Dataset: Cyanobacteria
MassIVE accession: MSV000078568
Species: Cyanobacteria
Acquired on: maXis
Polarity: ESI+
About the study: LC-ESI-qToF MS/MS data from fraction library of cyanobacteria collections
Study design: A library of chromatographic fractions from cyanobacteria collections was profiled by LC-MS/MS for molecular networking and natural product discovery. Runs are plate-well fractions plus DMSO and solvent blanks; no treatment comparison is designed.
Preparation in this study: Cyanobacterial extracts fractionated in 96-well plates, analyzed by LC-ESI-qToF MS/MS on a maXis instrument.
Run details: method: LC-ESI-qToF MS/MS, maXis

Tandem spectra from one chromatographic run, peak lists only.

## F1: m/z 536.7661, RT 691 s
m/z 131.086(400) 208.206(380) 226.969(380) 228.101(370) 230.926(490) 267.800(370) 282.273(350) 284.288(999) 285.297(370) 318.784(729) 336.920(450) 340.799(509) 357.157(370) 362.923(380) 372.165(410) 430.905(350) 470.324(370) 471.785(410) 482.536(350) 492.555(370) 494.510(290) 501.345(360) 520.585(350) 530.821(350) 533.339(529) 533.419(390) 533.823(599) 534.320(410) 534.574(769)

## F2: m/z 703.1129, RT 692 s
m/z 106.082(40) 119.081(41) 158.960(238) 218.918(55) 226.948(542) 294.937(124) 362.923(292) 430.913(999) 431.913(113) 498.896(280) 499.900(49) 566.888(168) 634.863(50) 669.459(62) 698.982(235) 699.484(350) 699.990(204) 700.498(49) 701.002(130) 701.390(73) 701.467(88) 701.527(43)

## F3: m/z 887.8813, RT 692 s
m/z 132.979(74) 158.964(74) 216.926(95) 226.949(228) 286.312(79) 294.935(85) 362.923(123) 363.927(77) 379.844(72) 380.931(92) 469.321(72) 487.242(77) 488.245(72) 494.564(115) 498.894(80) 515.243(117) 516.247(100) 522.586(74) 525.821(99) 549.335(94) 575.258(161) 591.260(102) 592.250(104) 602.553(87) 608.262(151) 609.265(207) 610.274(255) 654.347(74) 687.042(94) 752.803(74) 773.720(84) 825.538(146) 828.541(120) 870.569(87) 884.687(79) 885.553(999)

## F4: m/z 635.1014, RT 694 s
m/z 90.971(58) 148.985(56) 158.962(424) 170.127(56) 178.111(51) 226.949(999) 227.962(62) 244.963(53) 283.292(60) 294.943(63) 298.925(67) 309.273(61) 315.943(76) 362.924(818) 363.926(60) 365.047(56) 387.251(61) 430.911(480) 431.913(136) 431.957(51) 441.789(63) 483.522(56) 492.538(58) 498.899(383) 515.887(53) 520.582(57) 536.578(86) 554.940(57) 566.874(104) 570.902(55) 599.376(52) 631.438(90) 631.565(51) 632.115(89) 633.414(284) 633.553(65)

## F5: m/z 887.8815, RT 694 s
m/z 150.082(172) 158.961(414) 198.042(180) 226.949(933) 294.931(189) 316.201(176) 338.948(180) 409.196(189) 411.889(330) 419.284(180) 430.913(286) 471.327(194) 500.243(180) 515.242(436) 516.240(211) 575.257(444) 576.256(255) 591.257(176) 592.268(273) 593.266(229) 600.892(220) 609.262(449) 635.266(180) 688.893(229) 702.893(224) 721.516(211) 770.843(220) 825.506(216) 826.522(286) 827.529(216) 828.545(392) 845.083(176) 850.715(185) 864.982(180) 883.627(224) 885.550(999)

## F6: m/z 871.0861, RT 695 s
m/z 158.963(98) 174.936(96) 175.945(105) 188.881(98) 226.949(999) 234.184(98) 235.127(96) 244.919(100) 284.906(109) 294.958(122) 362.926(273) 369.192(96) 388.858(100) 430.909(399) 431.911(122) 432.275(105) 457.255(109) 472.917(96) 498.897(179) 535.229(386) 536.229(137) 566.887(218) 567.398(98) 594.239(229) 595.248(447) 596.252(338) 597.266(212) 598.412(98) 634.875(124) 665.458(102) 694.105(98) 702.858(131) 786.534(109) 791.766(111) 867.560(131) 868.572(284)

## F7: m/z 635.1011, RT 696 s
m/z 90.978(91) 157.103(105) 158.962(655) 176.969(78) 180.868(128) 185.115(80) 216.185(93) 226.949(999) 227.104(87) 227.951(122) 228.955(84) 260.873(78) 282.312(80) 294.937(124) 319.216(78) 354.870(87) 355.275(76) 362.925(672) 363.927(76) 430.909(655) 431.917(105) 482.779(95) 488.823(84) 492.556(80) 496.965(111) 498.899(245) 532.471(91) 589.383(76) 593.593(101) 598.393(82) 599.377(89) 631.455(157) 632.442(95) 633.297(84) 633.414(303) 633.522(107)

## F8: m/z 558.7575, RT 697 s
m/z 137.114(325) 140.962(341) 158.958(325) 174.071(425) 218.919(400) 226.950(999) 228.086(508) 275.854(333) 281.290(366) 281.925(524) 291.884(391) 310.335(325) 350.818(350) 353.268(333) 354.891(383) 362.923(333) 423.108(391) 430.904(416) 449.507(416) 471.293(458) 480.902(483) 483.369(416) 488.887(458) 493.138(408) 495.007(333) 498.901(508) 512.838(325) 520.591(358) 524.238(333) 524.863(708) 555.338(366) 555.537(325) 555.862(366) 556.331(325) 556.377(366) 556.546(391)

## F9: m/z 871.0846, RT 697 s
m/z 140.976(112) 158.963(103) 182.098(95) 226.950(999) 227.959(99) 291.167(101) 294.930(196) 295.130(92) 299.126(97) 327.234(97) 333.189(97) 362.924(444) 430.916(372) 435.730(97) 466.257(103) 499.342(103) 503.227(106) 522.213(97) 533.208(119) 535.230(440) 566.886(145) 567.864(119) 572.497(97) 575.491(97) 588.321(114) 595.254(766) 596.264(269) 608.237(108) 634.878(139) 702.868(117) 807.544(103) 838.837(97) 867.550(121) 868.576(227) 868.669(108) 869.414(108)

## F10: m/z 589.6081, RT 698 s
m/z 128.076(103) 136.058(87) 144.076(106) 226.950(181) 242.110(96) 252.866(113) 281.910(94) 288.281(106) 294.933(169) 315.173(94) 318.875(113) 352.900(122) 362.923(162) 368.806(108) 384.968(99) 385.320(96) 388.855(160) 389.841(92) 430.911(294) 451.200(99) 456.832(143) 456.890(101) 488.366(108) 490.880(108) 519.243(89) 521.163(87) 530.274(96) 531.475(127) 545.540(99) 553.374(96) 554.875(115) 555.339(99) 570.860(92) 586.040(106) 587.404(89) 587.541(999)

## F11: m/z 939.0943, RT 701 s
m/z 58.893(92) 59.959(92) 158.961(239) 226.951(999) 228.956(83) 294.941(108) 327.113(85) 362.923(368) 379.910(80) 430.915(523) 437.191(87) 446.893(85) 494.566(221) 498.899(164) 513.183(85) 537.905(87) 558.879(81) 566.891(348) 592.288(99) 606.362(80) 634.877(111) 636.886(83) 666.821(85) 681.472(83) 698.978(87) 702.869(290) 723.864(80) 736.834(97) 770.859(440) 770.936(87) 799.821(80) 814.583(92) 838.832(101) 906.834(90) 935.552(156) 937.543(103)

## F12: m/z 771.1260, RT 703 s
m/z 158.961(349) 226.951(999) 228.956(60) 268.909(73) 303.195(61) 304.895(60) 322.930(73) 362.923(522) 367.182(104) 391.207(60) 423.793(68) 430.916(699) 431.914(98) 432.911(69) 441.474(81) 444.211(65) 446.191(90) 494.561(90) 498.770(64) 498.902(699) 499.906(73) 500.909(133) 566.364(72) 566.892(486) 567.897(202) 568.886(61) 624.845(60) 634.876(287) 635.079(62) 638.453(56) 643.501(68) 647.287(73) 698.593(59) 702.865(198) 768.536(72) 769.091(61)

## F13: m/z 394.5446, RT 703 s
m/z 110.094(360) 110.910(360) 123.984(360) 130.159(999) 134.095(443) 156.137(464) 158.093(402) 158.961(731) 184.167(381) 184.889(443) 195.055(360) 198.186(484) 212.205(474) 226.225(402) 226.949(855) 282.290(360) 286.310(474) 313.812(515) 326.893(371) 338.344(587) 339.350(464) 352.813(381) 353.175(412) 357.132(381) 392.250(412)

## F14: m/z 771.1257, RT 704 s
m/z 158.964(183) 161.134(60) 170.967(57) 226.952(999) 229.820(75) 263.134(57) 294.939(121) 310.920(63) 333.902(60) 362.925(443) 381.292(63) 388.330(55) 418.215(53) 430.912(336) 444.186(60) 445.189(77) 453.515(60) 463.880(56) 468.343(63) 498.524(53) 498.901(384) 499.903(87) 500.254(64) 543.479(63) 566.889(176) 566.950(59) 605.497(75) 634.874(171) 702.862(127) 705.505(80) 718.490(63) 745.852(56) 750.495(104) 767.509(77) 768.559(76) 768.641(55)

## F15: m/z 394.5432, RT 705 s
m/z 122.101(566) 128.141(566) 142.119(518) 158.963(999) 176.033(518) 188.983(433) 193.186(698) 198.188(518) 213.197(505) 226.947(819) 227.957(578) 228.233(470) 256.967(470) 293.208(445) 324.325(494) 338.345(999) 341.327(518) 392.139(494)

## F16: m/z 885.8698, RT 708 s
m/z 169.103(215) 202.984(205) 226.949(999) 227.082(210) 227.119(210) 227.956(421) 235.016(196) 340.941(210) 360.825(239) 362.933(225) 430.911(210) 437.221(201) 473.230(301) 473.676(225) 479.126(258) 493.259(220) 494.563(425) 495.570(272) 516.250(358) 517.258(205) 524.591(215) 531.238(325) 547.262(382) 548.269(416) 575.266(597) 592.264(201) 609.270(645) 611.281(311) 618.195(234) 719.839(215) 775.325(220) 813.527(210) 826.540(239) 827.537(277) 869.575(339) 881.589(253)

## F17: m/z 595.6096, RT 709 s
m/z 107.966(495) 108.084(393) 149.924(538) 158.099(316) 158.962(581) 163.087(376) 215.147(350) 226.951(820) 232.931(376) 252.881(410) 266.287(384) 303.183(316) 320.856(350) 340.357(418) 357.149(572) 362.931(999) 373.152(325) 388.851(359) 393.187(384) 456.830(359) 457.889(393) 463.394(342) 493.360(709) 494.368(820) 494.426(359) 495.570(444) 501.932(487) 513.491(435) 535.381(999) 550.585(342) 554.453(342) 562.376(427) 577.645(376) 591.873(342) 592.612(325) 593.637(427)

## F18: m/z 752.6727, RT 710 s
m/z 155.193(84) 170.059(97) 185.131(105) 187.110(97) 203.137(78) 215.141(92) 226.951(158) 227.944(78) 242.927(90) 251.194(105) 314.971(105) 315.130(92) 362.939(144) 376.952(111) 377.249(80) 430.911(88) 466.222(90) 499.407(88) 530.159(80) 538.595(90) 589.151(101) 605.417(84) 640.070(80) 642.655(80) 686.457(97) 693.343(82) 695.346(78) 705.697(82) 709.380(999) 710.379(479) 711.378(775) 712.388(308) 713.392(88) 729.792(88) 748.647(95) 749.519(119)

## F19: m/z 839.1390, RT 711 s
m/z 83.073(68) 148.122(58) 158.963(160) 164.149(63) 170.946(85) 179.141(73) 213.127(80) 226.149(66) 226.950(999) 228.956(76) 290.177(68) 291.201(81) 293.024(80) 294.939(95) 297.984(73) 307.143(63) 322.171(61) 329.155(67) 362.927(318) 391.332(63) 430.910(245) 431.933(64) 498.897(131) 533.266(61) 566.890(335) 567.889(64) 583.745(64) 613.446(60) 634.871(207) 635.876(87) 702.860(288) 770.852(131) 770.950(77) 833.785(63) 835.589(80) 837.569(61)

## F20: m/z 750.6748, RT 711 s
m/z 76.941(54) 158.964(60) 175.951(58) 226.950(98) 226.981(61) 237.056(56) 242.928(56) 243.948(75) 251.087(52) 294.938(59) 362.914(122) 408.952(58) 430.921(98) 447.905(90) 455.186(59) 456.827(59) 482.164(67) 491.330(54) 566.893(55) 656.828(55) 693.347(122) 694.563(54) 702.889(73) 707.656(59) 709.379(999) 709.494(68) 710.384(435) 710.629(58) 711.377(625) 712.384(162) 712.460(52) 713.390(145) 746.586(86) 746.857(79) 747.499(77) 748.478(54)

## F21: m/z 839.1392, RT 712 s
m/z 90.974(67) 158.931(58) 158.964(170) 226.951(999) 227.961(61) 249.145(59) 277.155(72) 294.935(226) 317.254(58) 321.157(68) 325.053(71) 362.922(583) 364.919(59) 375.201(62) 430.910(142) 431.919(162) 437.155(77) 451.293(59) 498.898(190) 522.868(62) 523.241(59) 528.859(70) 552.506(59) 563.468(74) 566.887(362) 568.897(78) 582.328(62) 634.870(167) 634.971(74) 702.869(257) 703.892(75) 704.887(100) 709.043(59) 734.996(61) 770.852(106) 837.552(100)

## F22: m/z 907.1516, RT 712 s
m/z 204.137(85) 215.136(88) 226.950(999) 226.985(75) 227.951(175) 294.936(274) 305.158(75) 362.928(352) 363.929(130) 401.948(78) 430.923(123) 432.132(75) 460.193(78) 473.235(91) 498.904(178) 533.248(85) 548.282(118) 566.886(236) 575.277(161) 575.338(76) 576.262(153) 587.463(86) 604.856(78) 614.471(80) 634.881(381) 635.877(78) 660.633(78) 661.306(86) 702.860(188) 704.510(75) 770.855(238) 800.843(81) 838.841(195) 903.557(336) 904.576(205) 905.571(88)

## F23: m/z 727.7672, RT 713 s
m/z 193.770(208) 201.089(235) 208.099(143) 216.920(162) 226.951(501) 250.958(162) 323.007(193) 342.092(205) 372.162(150) 384.219(158) 401.270(147) 422.965(170) 430.914(355) 446.878(197) 461.782(150) 493.383(143) 494.564(150) 554.369(224) 556.799(150) 558.547(154) 566.894(251) 592.087(154) 613.307(181) 628.445(158) 642.919(150) 665.957(158) 684.437(162) 685.436(999) 686.435(695) 697.461(143) 720.999(154) 724.498(181) 725.432(154) 725.535(228) 725.575(339) 727.771(228)

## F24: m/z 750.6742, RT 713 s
m/z 226.950(115) 447.139(42) 693.348(58) 694.347(46) 695.361(54) 709.382(999) 710.383(407) 711.378(438) 711.452(42) 712.385(212) 713.377(91)

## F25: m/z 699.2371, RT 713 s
m/z 90.975(70) 158.962(229) 174.158(66) 189.057(63) 197.113(73) 217.158(74) 226.950(999) 242.922(62) 294.938(233) 301.173(56) 362.850(53) 362.928(99) 371.168(64) 381.226(70) 420.876(52) 430.912(450) 431.924(110) 444.484(55) 498.902(186) 517.413(53) 560.133(62) 562.117(58) 566.894(382) 567.893(64) 567.940(132) 583.889(60) 624.835(58) 634.873(163) 664.425(63) 667.494(53) 678.504(53) 696.037(88) 696.648(67) 697.420(58) 697.503(97) 697.618(62)

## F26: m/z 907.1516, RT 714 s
m/z 152.980(60) 158.963(199) 213.031(69) 226.949(999) 227.957(61) 242.924(98) 259.919(60) 348.180(64) 350.140(61) 362.925(266) 430.659(69) 430.917(94) 438.345(76) 469.385(66) 473.235(94) 498.905(86) 499.893(102) 520.246(60) 547.258(91) 566.885(60) 575.263(107) 576.284(91) 581.204(82) 591.264(91) 634.878(230) 661.307(95) 662.288(114) 702.859(217) 704.862(93) 770.857(262) 838.839(64) 839.832(64) 903.153(62) 903.573(171) 904.563(85) 905.594(106)

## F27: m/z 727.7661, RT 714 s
m/z 201.083(142) 203.026(145) 216.924(138) 226.950(999) 255.151(145) 256.963(166) 275.159(138) 281.116(138) 289.015(177) 291.201(138) 308.954(163) 315.324(216) 320.860(244) 335.138(135) 362.922(280) 391.161(170) 425.098(191) 468.889(163) 498.887(159) 533.527(152) 537.339(138) 540.901(166) 555.315(170) 559.567(145) 591.514(163) 592.822(273) 592.861(227) 603.822(138) 613.364(163) 662.797(138) 680.920(170) 685.435(935) 686.444(191) 687.437(230) 725.755(188) 727.775(195)

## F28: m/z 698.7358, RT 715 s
m/z 146.106(101) 158.962(205) 174.155(86) 184.969(90) 226.949(999) 265.249(107) 284.916(86) 294.937(88) 312.314(80) 313.306(98) 362.923(251) 362.986(90) 364.869(78) 430.696(77) 430.910(674) 443.778(98) 444.403(117) 484.258(73) 492.931(94) 498.898(151) 503.328(73) 539.153(77) 560.909(94) 565.239(78) 566.885(411) 580.393(88) 619.442(73) 633.446(82) 634.887(174) 664.960(82) 669.462(82) 679.576(86) 694.645(75) 695.447(105) 695.594(77) 696.651(170)

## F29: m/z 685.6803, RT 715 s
m/z 158.967(294) 200.957(363) 226.950(999) 241.157(356) 252.875(246) 311.931(267) 362.915(233) 371.329(246) 403.229(246) 430.915(349) 464.895(349) 547.298(246) 567.911(274) 589.518(322) 593.545(246) 601.464(342) 617.429(287) 634.876(260) 639.472(267) 683.556(260) 683.634(246)

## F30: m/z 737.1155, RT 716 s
m/z 148.083(88) 158.963(191) 191.098(84) 225.063(75) 226.951(999) 227.959(88) 228.952(71) 239.106(80) 262.811(103) 309.144(71) 310.902(75) 329.202(84) 360.243(88) 362.925(472) 364.930(78) 386.008(103) 430.915(386) 431.911(80) 432.247(80) 432.909(78) 433.916(88) 437.834(80) 498.781(95) 498.903(109) 499.915(78) 522.582(84) 566.883(134) 568.898(80) 575.233(75) 600.103(86) 648.860(84) 670.591(84) 702.849(136) 724.942(73) 734.553(73) 735.486(197)

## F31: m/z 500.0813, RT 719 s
m/z 158.963(258) 159.964(50) 185.882(50) 209.932(55) 226.849(40) 226.950(999) 252.871(45) 294.933(58) 317.069(45) 320.864(99) 336.160(50) 362.929(158) 363.916(44) 429.360(48) 430.911(60) 460.459(51) 467.783(52) 475.250(51) 493.551(52) 496.572(79) 497.579(92) 498.359(43) 498.520(44)

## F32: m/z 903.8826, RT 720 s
m/z 81.035(68) 90.080(76) 158.962(330) 226.948(999) 227.954(67) 287.164(64) 294.937(79) 333.316(70) 357.205(62) 362.928(266) 430.911(247) 460.244(76) 494.555(91) 498.901(262) 520.263(94) 521.246(71) 542.954(68) 547.264(207) 549.255(85) 566.882(112) 575.260(253) 576.260(126) 606.290(126) 634.877(493) 660.287(64) 661.301(150) 662.297(107) 663.305(74) 702.869(195) 721.635(70) 770.846(263) 805.506(71) 838.827(139) 899.706(92) 901.551(107) 902.256(67)

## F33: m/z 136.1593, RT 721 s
m/z 76.050(254) 106.064(199) 108.076(199) 120.084(199) 121.088(999) 122.084(437) 123.088(194) 128.836(179)

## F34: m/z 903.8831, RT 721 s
m/z 158.964(98) 226.950(999) 294.937(83) 362.123(98) 362.924(253) 406.927(70) 430.911(281) 460.236(70) 494.252(73) 498.900(83) 521.261(83) 547.269(113) 557.250(70) 562.241(70) 566.897(240) 568.880(85) 575.219(88) 575.268(162) 576.256(103) 599.261(78) 607.260(101) 626.785(80) 634.875(462) 636.894(78) 649.465(87) 661.301(116) 662.299(83) 676.331(75) 702.856(165) 717.377(73) 770.851(274) 838.833(119) 871.549(75) 886.569(75) 901.561(75) 901.728(96)

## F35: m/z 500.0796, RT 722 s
m/z 90.974(42) 158.962(184) 159.964(44) 226.949(999) 227.956(60) 228.952(89) 281.121(43) 294.939(142) 297.768(49) 320.852(41) 362.924(206) 363.932(58) 400.800(44) 430.919(77) 431.909(45) 466.318(48) 480.361(48) 495.565(45) 496.567(65) 496.815(55) 497.393(43) 497.569(120) 498.418(61)

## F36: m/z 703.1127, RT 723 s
m/z 158.964(278) 226.951(736) 227.954(95) 345.160(142) 361.138(50) 362.927(539) 363.937(55) 401.230(41) 417.202(49) 430.914(999) 431.917(98) 432.921(88) 494.558(45) 498.902(337) 566.892(289) 634.887(112) 699.485(69) 701.398(53) 701.505(55) 701.602(51)

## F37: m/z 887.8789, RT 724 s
m/z 158.975(93) 213.021(101) 226.950(434) 362.947(95) 387.169(77) 430.912(145) 439.149(79) 456.840(75) 459.212(176) 459.782(99) 473.227(154) 474.243(80) 482.757(75) 487.251(159) 488.257(82) 493.322(99) 494.559(119) 498.903(79) 503.236(110) 515.247(203) 516.254(119) 531.240(143) 531.291(134) 532.305(84) 547.269(434) 548.277(326) 548.402(77) 575.266(922) 576.266(688) 577.283(187) 676.908(91) 799.790(95) 825.543(300) 852.383(90) 885.551(999) 885.687(128)

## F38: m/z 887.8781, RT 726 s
m/z 158.966(170) 226.952(565) 294.934(128) 344.943(100) 397.266(98) 430.917(113) 460.238(96) 473.231(130) 487.250(292) 488.249(190) 489.278(100) 494.561(164) 503.235(170) 515.246(251) 516.240(190) 517.256(107) 520.248(98) 531.251(121) 532.270(98) 547.272(439) 548.275(371) 549.280(181) 550.269(260) 575.267(999) 576.266(707) 577.795(100) 583.887(98) 591.267(113) 594.298(109) 609.271(183) 738.465(96) 823.551(100) 826.527(124) 827.538(160) 868.543(96) 885.554(893)

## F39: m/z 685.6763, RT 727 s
m/z 226.955(625) 430.919(999) 683.410(575)

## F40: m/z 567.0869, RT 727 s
m/z 69.930(85) 90.902(70) 130.116(63) 133.102(80) 146.912(61) 156.987(76) 158.965(581) 162.049(70) 216.023(68) 224.254(81) 226.950(999) 227.953(68) 239.959(80) 273.258(63) 282.315(136) 285.137(71) 294.938(204) 301.207(63) 305.029(75) 306.090(76) 312.318(68) 362.926(561) 364.938(136) 403.397(76) 410.430(70) 430.915(602) 431.910(106) 505.421(81) 522.568(63) 531.756(66) 533.336(86) 563.842(65) 564.475(91) 564.615(93) 565.189(88) 565.369(93)
